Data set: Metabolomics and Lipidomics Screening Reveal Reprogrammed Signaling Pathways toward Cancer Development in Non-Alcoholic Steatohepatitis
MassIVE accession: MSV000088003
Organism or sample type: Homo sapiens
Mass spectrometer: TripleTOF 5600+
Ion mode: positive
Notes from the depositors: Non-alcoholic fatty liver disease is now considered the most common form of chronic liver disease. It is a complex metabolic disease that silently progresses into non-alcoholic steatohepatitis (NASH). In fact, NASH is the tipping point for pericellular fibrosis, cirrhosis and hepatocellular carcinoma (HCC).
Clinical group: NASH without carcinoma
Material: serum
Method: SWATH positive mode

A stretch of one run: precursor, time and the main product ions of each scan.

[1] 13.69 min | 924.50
120.080 48
129.103 44
657.221 42
901.964 45
904.450 49
905.241 55
908.000 65
909.319 95
909.466 100
910.057 44
910.672 60
910.793 86
911.414 43
912.238 60
913.117 42
913.518 55
914.120 43
914.800 50
916.150 43
916.994 44
917.997 45
918.780 41

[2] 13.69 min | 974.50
120.079 34
416.211 83
657.233 30
702.331 32
951.452 31
952.457 30
960.730 31
969.285 34
970.106 32
970.293 45
970.455 30
970.568 46
970.774 29
971.408 42
971.523 45
971.733 46
972.003 100
972.185 36
972.702 31

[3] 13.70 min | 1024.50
1002.194 43
1003.540 43
1004.037 36
1004.743 39
1005.218 38
1005.376 37
1005.469 49
1005.782 49
1006.059 51
1006.585 100
1006.774 80
1007.328 36
1007.469 36
1007.564 39
1007.714 36
1008.172 92
1008.402 36
1009.027 50
1009.421 39
1012.109 46
1013.596 40
1015.886 39

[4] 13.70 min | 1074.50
366.137 76
657.234 63
1052.555 56
1054.262 62
1055.914 57
1056.232 100
1056.574 70
1060.156 63
1063.243 63
1063.562 63
1064.195 57
1065.013 59
1065.461 59
1071.153 54
1071.280 78

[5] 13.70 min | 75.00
53.001 14
53.039 10
58.067 8
59.048 100
60.039 4
60.054 4
60.078 7
61.028 29
69.043 13
70.061 8
72.044 3

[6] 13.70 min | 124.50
51.022 8
55.054 28
58.066 100
59.049 53
59.073 25
65.038 32
72.080 19
73.065 15
77.040 11
79.054 9
81.071 14
91.053 13
93.063 9
100.077 7
106.067 9
107.077 9
109.081 13
114.089 7
118.087 89
119.094 7
121.028 31
121.077 8

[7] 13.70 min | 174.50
77.038 54
81.071 36
84.961 65
91.054 38
93.069 58
95.085 37
105.075 47
115.056 31
117.054 32
129.059 32
133.101 58
134.071 32
135.045 100
135.096 31
137.096 31
149.022 93
158.092 54
159.100 46
163.043 36
163.125 56
170.101 38
171.147 34

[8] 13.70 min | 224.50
55.053 37
67.053 49
69.069 20
79.053 12
81.069 44
83.085 27
91.053 13
95.085 100
97.100 19
109.101 48
119.085 26
133.098 27
137.096 15
147.116 12
149.022 21
149.132 14
151.146 23
175.148 98
176.153 21
193.158 64
205.158 18
211.169 51

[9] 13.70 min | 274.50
121.027 5
149.022 100
150.024 10
171.037 4
173.050 6
199.168 4
201.045 68
202.050 10
205.084 4
234.185 4
238.131 3
239.156 3
250.179 7
251.177 5
256.296 4
266.148 23

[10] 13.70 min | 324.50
85.027 7
112.894 9
137.057 14
201.044 6
217.018 16
230.039 8
231.038 9
240.231 100
241.236 17
260.045 23
261.051 22
262.045 14
279.097 8
283.169 7
284.173 8
293.206 8
295.224 11
300.189 8
311.220 6
317.118 7
318.278 18
320.290 17

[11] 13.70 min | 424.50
137.099 20
179.110 24
185.120 32
223.133 37
229.148 20
237.117 19
295.097 24
297.083 18
339.266 18
353.252 35
403.251 29
405.244 41
407.200 28
409.195 41
411.168 19
411.262 23
414.304 100
415.151 18
415.242 33
415.306 66
416.317 36
422.257 23

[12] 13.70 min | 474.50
137.059 28
147.062 26
175.134 29
217.014 44
221.083 46
223.133 41
228.196 100
250.178 30
341.012 66
369.118 25
429.086 51
445.123 67
446.125 33
447.117 30
451.232 30
453.212 36
454.313 46
461.218 33
465.235 26
469.246 27
470.271 30
471.238 35

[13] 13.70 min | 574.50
217.014 46
235.094 19
315.050 34
357.273 100
358.277 23
375.287 15
406.272 19
416.305 26
470.256 19
533.296 25
551.313 25
552.321 20
553.251 15
555.288 31
556.316 25
557.267 38
559.281 46
563.282 15
565.241 23
569.276 30
569.322 39
571.277 24

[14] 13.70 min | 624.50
355.072 45
356.070 17
383.340 17
401.342 48
402.349 20
415.324 73
416.317 100
417.321 30
419.358 17
433.331 17
434.325 42
451.339 15
577.363 20
592.354 17
607.289 64
608.288 21
609.369 16
610.189 80
611.188 39
612.191 36
613.316 24
620.349 19

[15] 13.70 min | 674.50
429.090 24
430.088 16
489.296 14
626.139 15
651.350 100
652.350 41
653.356 29
654.351 22
656.376 17
657.245 17
657.363 18
658.285 22
659.307 30
660.433 17
661.318 17
662.320 16
664.325 15
665.325 71
666.342 27
667.332 34
668.415 18
672.433 19

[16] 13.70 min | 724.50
675.299 80
687.354 31
701.326 55
703.302 62
705.325 72
705.420 31
706.110 31
706.331 65
706.448 40
707.349 35
708.320 61
708.445 30
709.365 54
710.359 75
714.379 37
715.314 100
716.271 36
717.381 31
717.453 40
718.388 33
719.343 30
721.344 76

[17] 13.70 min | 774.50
120.080 60
129.101 49
159.090 73
184.073 55
578.295 50
738.442 58
757.393 74
758.226 57
758.579 53
759.218 52
759.362 74
760.397 54
761.379 75
761.770 53
762.903 96
763.399 67
764.422 84
765.372 71
767.391 50
769.107 88
769.465 58
772.448 100

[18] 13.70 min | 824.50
70.064 47
86.094 70
120.078 98
129.101 100
136.073 48
159.090 74
416.209 57
719.368 57
762.900 62
763.393 69
803.138 43
804.393 60
805.480 52
806.859 61
807.409 72
809.413 65
810.394 84
810.986 43
811.404 59
816.482 56
818.426 44
822.148 46

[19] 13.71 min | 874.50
86.095 56
120.079 100
129.099 58
136.074 50
159.090 66
416.208 50
763.399 45
844.938 45
852.107 46
853.408 47
854.297 59
854.390 76
855.206 44
855.431 74
855.680 46
856.389 51
856.773 69
858.450 44
862.396 58
863.990 45
867.003 55
869.047 46

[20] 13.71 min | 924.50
120.081 47
901.953 43
907.506 42
907.859 52
907.965 42
908.167 55
908.287 49
909.326 51
909.465 100
910.030 41
910.243 45
910.679 54
910.806 72
911.466 59
912.553 56
912.917 64
913.400 50
914.025 42
914.477 43
914.747 44
917.672 49
918.222 44

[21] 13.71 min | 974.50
120.081 46
366.145 42
416.214 100
702.337 44
946.943 39
953.479 39
957.440 42
963.179 35
965.501 35
965.957 40
970.419 43
970.708 59
970.958 40
971.185 35
971.467 95
972.054 63
972.242 37
972.810 35

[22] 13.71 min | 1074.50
416.213 100
657.235 40
1052.423 45
1054.525 40
1056.242 49
1056.560 60
1056.925 41
1058.762 46
1059.174 41
1060.573 46
1061.231 52
1069.247 48
1069.918 53
1070.253 44
1070.819 43

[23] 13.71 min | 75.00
53.002 19
53.040 6
58.034 5
58.064 4
59.049 100
60.080 6
61.028 6
69.044 11
70.063 4

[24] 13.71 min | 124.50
55.056 10
58.066 61
59.049 46
59.073 27
65.038 32
72.080 11
73.065 24
77.039 11
78.037 13
79.053 18
91.053 9
93.052 10
95.078 10
107.067 14
108.079 12
109.008 9
115.051 21
117.065 10
118.087 100
120.081 11
121.028 31
122.097 9

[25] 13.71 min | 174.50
73.066 46
79.055 69
91.054 45
93.071 33
105.033 39
105.071 52
107.048 49
107.085 32
109.100 39
115.062 32
119.083 34
129.067 39
133.101 44
135.044 33
135.117 40
149.025 100
153.068 54
155.109 57
157.083 41
162.099 64
163.040 32
170.098 53

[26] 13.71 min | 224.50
55.053 44
67.053 57
69.069 24
79.054 17
81.069 55
83.085 26
91.053 14
93.069 18
95.084 100
97.101 15
109.100 52
119.085 19
133.101 25
137.096 12
147.114 12
149.023 26
151.148 16
175.148 95
176.151 12
193.158 58
205.158 27
211.168 45

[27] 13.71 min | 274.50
57.069 4
77.038 3
121.027 8
149.023 100
150.026 11
171.036 4
173.051 9
201.046 54
202.050 8
205.085 9
239.143 4
250.174 10
266.149 25
267.160 5

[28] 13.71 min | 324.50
85.030 8
112.898 9
133.087 7
137.060 7
171.105 7
197.926 7
199.171 7
217.022 13
231.044 7
240.233 100
241.236 18
260.046 14
261.054 16
266.016 8
271.193 8
283.182 8
295.236 9
307.220 8
313.177 7
318.281 9
320.296 16
321.291 8

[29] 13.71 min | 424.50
207.032 17
223.129 20
228.174 11
255.194 17
269.210 11
281.046 12
295.102 28
321.257 16
339.266 21
366.272 13
404.246 13
405.233 12
409.194 25
411.205 17
412.318 18
413.236 17
414.300 100
415.306 49
416.325 24
419.244 11
421.234 15
422.259 13

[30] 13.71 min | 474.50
137.058 40
175.132 37
217.016 56
221.081 50
223.132 70
228.195 100
235.096 36
315.052 36
341.016 78
342.014 34
369.125 36
429.087 54
445.113 80
446.124 44
453.211 36
454.307 55
457.254 32
461.207 39
467.199 38
469.276 33
470.270 36
471.247 35

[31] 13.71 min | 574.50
217.016 48
285.043 26
315.055 35
357.275 100
358.289 21
359.281 20
455.100 24
470.267 21
551.310 30
553.306 26
554.336 20
555.299 20
556.278 19
557.268 22
559.274 27
561.305 24
564.299 21
565.251 29
567.295 31
569.327 26
571.297 32
572.276 37

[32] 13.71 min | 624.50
355.072 57
356.067 24
397.079 15
401.342 35
415.321 61
416.316 75
417.324 19
419.350 17
433.327 20
434.323 35
592.348 20
606.209 21
607.284 47
608.281 17
610.185 100
610.356 27
611.187 36
612.180 38
613.195 15
613.401 22
620.332 19
621.342 17

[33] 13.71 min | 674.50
429.090 19
637.209 11
651.350 100
652.359 27
653.350 25
654.351 20
655.326 13
657.214 12
658.302 14
659.303 18
660.309 15
661.337 14
661.455 10
663.309 15
664.296 10
665.321 76
666.334 35
667.325 16
668.360 22
669.332 13
670.316 14
672.436 17

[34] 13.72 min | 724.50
120.079 30
693.417 31
703.190 40
703.320 82
704.342 48
705.325 54
705.395 31
707.359 54
709.158 37
709.371 52
710.325 60
711.346 80
712.357 47
713.285 36
713.333 39
714.367 34
715.313 100
717.356 67
718.232 45
719.369 36
720.467 34
722.344 40

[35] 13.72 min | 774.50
120.079 76
129.100 57
159.088 92
683.870 45
684.370 57
756.444 52
757.220 57
757.336 60
757.459 58
758.225 100
759.191 41
760.419 44
760.581 48
762.146 64
764.322 44
765.367 54
765.760 44
769.329 61
770.412 46
771.388 56
772.428 69

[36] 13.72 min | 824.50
86.096 51
120.080 100
129.101 78
159.091 77
655.324 54
725.380 50
746.900 40
762.906 65
763.409 60
784.435 48
801.388 40
803.317 53
804.288 42
804.404 54
805.386 57
805.505 77
806.726 50
807.416 64
808.045 53
808.387 42
814.404 40
816.424 40

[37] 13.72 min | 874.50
120.080 100
129.101 61
159.092 66
416.216 87
627.323 48
702.328 57
763.400 50
852.454 87
853.097 57
854.232 66
854.371 58
855.370 60
855.574 58
856.527 47
856.840 69
861.357 65
865.440 67
866.482 62
869.470 47
870.561 51

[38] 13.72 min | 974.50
248.126 28
416.216 88
702.344 37
944.453 32
965.718 34
966.478 29
968.521 27
969.192 31
969.491 27
970.476 40
970.676 89
970.840 35
971.111 38
971.277 33
972.002 100
972.135 29
972.396 29
972.787 30
972.955 27

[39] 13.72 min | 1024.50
416.208 45
1005.209 100
1005.566 49
1006.060 42
1006.498 69
1006.616 60
1006.726 46
1007.527 39
1007.970 62
1008.112 38
1008.217 57
1008.312 39
1008.388 40
1009.367 53
1009.640 43
1010.274 41
1010.557 67
1011.907 42
1012.797 51
1013.260 40
1013.863 43
1022.974 39

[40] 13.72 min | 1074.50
366.135 51
416.211 56
657.223 61
1036.681 50
1050.653 50
1051.211 55
1051.571 49
1052.557 57
1056.233 57
1056.572 100
1056.889 53
1058.844 48
1060.069 49
1060.554 48
1060.940 49
1064.137 53
1065.833 54
1067.510 49
1071.293 62

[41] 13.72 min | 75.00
51.024 3
53.002 14
53.039 9
56.963 4
58.069 11
59.050 100
60.045 5
61.028 7
62.017 5
67.056 10
69.047 14
70.068 8

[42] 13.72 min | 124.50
55.054 11
58.065 39
59.049 33
59.072 18
65.038 28
72.079 15
73.066 14
77.038 17
80.051 16
91.054 13
93.058 20
95.088 8
96.080 8
105.071 9
106.065 11
109.012 14
114.086 14
115.052 10
118.088 100
119.090 14
121.030 17
122.079 7

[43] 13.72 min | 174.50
67.054 33
77.038 28
84.959 27
91.054 32
93.069 46
107.047 28
112.897 24
115.055 27
117.064 28
119.084 60
121.030 25
133.098 25
135.044 100
135.104 45
143.075 43
146.086 27
149.020 65
155.086 41
157.095 40
161.064 26
162.118 23
163.036 36

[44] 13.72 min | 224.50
55.053 34
67.053 46
69.069 20
81.069 46
83.084 32
93.069 19
95.084 87
97.101 18
109.100 49
119.084 21
121.100 14
133.100 33
137.095 16
147.116 18
149.020 23
151.144 24
175.147 100
176.147 15
193.158 68
194.162 14
205.157 21
211.168 53

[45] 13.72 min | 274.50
57.069 3
121.029 3
137.060 3
149.023 100
150.027 14
173.052 4
195.101 4
201.047 75
202.050 14
205.089 8
250.180 6
251.187 4
253.127 3
266.152 17
267.159 4

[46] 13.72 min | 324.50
85.029 8
137.060 13
169.124 9
187.069 9
217.019 18
230.038 8
231.044 9
240.234 100
241.238 19
260.050 26
261.054 17
263.057 10
275.202 10
277.221 8
283.186 12
295.224 9
299.181 8
301.142 9
318.283 11
319.283 8
320.294 25
321.298 12

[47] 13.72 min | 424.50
145.101 11
179.107 13
215.174 10
221.083 13
223.133 18
295.100 20
321.259 14
339.267 16
387.176 18
401.330 12
402.249 10
407.213 9
409.168 32
410.188 11
411.243 20
412.303 15
413.220 10
414.298 100
415.304 40
416.313 27
417.219 12
421.273 13

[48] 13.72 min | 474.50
137.059 44
217.015 49
221.082 65
223.131 62
228.198 56
295.105 32
315.056 38
341.015 100
369.122 48
429.089 66
445.123 99
446.127 32
447.120 35
451.225 39
453.214 56
455.221 44
457.229 47
458.280 33
461.218 41
469.266 40
470.267 41
471.244 38

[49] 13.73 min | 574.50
217.018 58
285.045 24
315.059 39
357.277 100
358.284 30
415.285 21
455.105 25
470.269 26
551.308 37
553.240 26
553.300 30
555.290 35
557.282 48
558.250 36
559.286 51
563.333 21
565.270 22
566.334 23
567.250 27
568.275 22
569.315 22
571.294 55

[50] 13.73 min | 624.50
355.070 60
383.329 28
401.338 44
415.323 70
416.315 100
417.322 34
428.319 20
434.323 38
444.318 22
606.182 28
607.281 87
608.298 33
609.290 23
610.180 92
610.355 40
611.184 59
611.328 35
612.182 38
613.199 20
613.302 33
613.398 22
620.351 29

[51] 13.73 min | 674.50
429.083 11
650.339 11
651.349 100
652.349 48
653.349 21
654.346 12
655.331 11
656.289 12
657.233 13
658.304 24
659.306 16
659.378 12
660.440 11
661.340 12
663.336 12
665.332 69
666.332 26
667.334 21
668.371 12
670.337 15
671.314 11
672.418 11

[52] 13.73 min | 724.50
648.934 41
675.322 41
701.395 72
702.333 49
703.335 59
704.377 40
705.371 53
705.877 35
706.323 37
707.146 59
709.354 63
710.353 56
711.323 55
712.338 38
713.305 39
715.316 100
716.286 35
717.339 41
718.400 33
719.338 35
721.352 86
722.363 52

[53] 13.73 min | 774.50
120.081 63
129.100 61
159.088 63
752.420 74
753.418 61
754.487 63
755.383 53
755.421 66
758.225 87
758.575 93
759.232 59
761.305 51
761.433 99
762.076 97
763.404 100
764.407 66
765.375 77
766.411 59
767.355 94
768.421 73
770.434 51
772.536 51

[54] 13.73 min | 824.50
70.066 51
86.097 63
120.082 100
129.103 76
159.092 78
799.470 51
802.056 50
803.490 56
804.582 57
807.474 67
807.628 50
808.436 53
809.068 67
809.434 61
810.444 59
811.402 91
812.970 68
814.310 56
817.242 57
817.407 53
819.432 68
820.743 68

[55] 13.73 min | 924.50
86.095 37
120.081 56
129.104 38
906.496 46
906.641 46
906.829 47
908.003 46
908.183 53
908.308 44
908.712 36
909.328 50
909.454 100
910.445 37
911.410 61
911.886 44
912.246 39
913.133 35
913.466 40
914.001 46
914.344 38
914.486 37
914.619 39

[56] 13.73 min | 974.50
120.081 34
416.211 100
702.347 49
939.565 42
955.476 39
958.457 43
962.838 38
966.532 34
968.864 49
969.082 39
969.561 37
970.034 43
970.508 46
970.642 42
970.907 56
971.081 43
971.400 42
971.869 75
971.966 36
972.070 60
972.159 45
972.873 42

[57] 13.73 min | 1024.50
366.140 45
416.221 37
657.260 45
1003.989 56
1004.926 34
1005.052 33
1005.252 72
1005.393 37
1005.501 44
1006.125 60
1006.531 91
1006.671 44
1006.759 54
1006.869 34
1008.131 100
1008.374 44
1009.713 56
1010.571 47
1011.470 44
1015.510 34
1016.802 42
1017.454 34

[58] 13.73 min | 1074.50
416.216 85
1051.513 67
1052.055 58
1052.641 78
1052.894 85
1055.941 66
1056.267 84
1056.574 80
1056.906 65
1057.249 62
1057.858 62
1061.539 59
1064.536 64
1065.413 58
1068.559 64
1069.924 100
1070.253 84
1071.703 75
1072.351 73

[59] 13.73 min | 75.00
50.017 4
53.003 8
53.038 3
58.866 6
59.050 100
60.053 7
60.081 5
61.031 18
69.045 13
70.063 6
72.082 4
73.065 4

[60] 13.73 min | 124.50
58.065 37
59.049 52
59.072 21
65.038 32
70.065 9
72.080 12
73.062 10
77.037 10
79.053 9
84.960 13
91.051 13
93.033 11
93.070 10
94.038 20
100.073 12
108.086 13
109.073 9
114.091 17
118.085 100
119.095 13
121.029 38
122.094 19
